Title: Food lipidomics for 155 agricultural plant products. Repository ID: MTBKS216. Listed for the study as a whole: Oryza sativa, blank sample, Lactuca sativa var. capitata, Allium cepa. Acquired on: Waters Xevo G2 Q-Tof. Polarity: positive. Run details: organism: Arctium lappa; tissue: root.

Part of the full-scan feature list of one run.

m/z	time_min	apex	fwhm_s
712.499	5.18	5.8e2	2
171.149	5.18	3.3e2	11
713.492	5.18	3.3e2	13
676.580	5.18	4.5e2	1
827.612	5.18	2.8e2	4
718.538	5.18	2.7e2	3
1001.723	5.19	3.8e2	1
885.551	5.20	8.5e2	3
505.397	5.20	5.3e2	2
652.601	5.20	3.8e2	1
810.607	5.20	3.0e2	2
171.151	5.20	2.8e2	2
844.609	5.20	8.6e2	7
870.608	5.20	8.5e2	8
505.411	5.20	4.5e2	4
650.611	5.20	7.0e2	3
602.538	5.20	4.3e2	2
702.621	5.20	3.4e2	3
1018.771	5.21	5.2e2	2
1547.146	5.21	3.8e2	1
695.465	5.21	3.5e2	6
677.586	5.21	3.1e2	4
872.591	5.21	4.4e2	2
1575.152	5.21	4.0e2	2
702.578	5.21	2.8e2	3
719.456	5.21	2.7e2	1
896.541	5.22	7.6e2	3
712.487	5.22	7.3e2	4
575.493	5.22	6.9e2	2
702.607	5.22	3.8e2	4
1573.144	5.22	7.7e2	3
853.641	5.22	6.9e2	2
816.635	5.22	4.9e2	5
1572.139	5.22	3.8e2	3
778.540	5.22	3.0e2	1
857.619	5.22	2.9e2	3
664.581	5.22	2.8e2	3
952.599	5.23	4.9e2	4
788.617	5.23	4.9e2	4
842.592	5.23	3.4e2	7
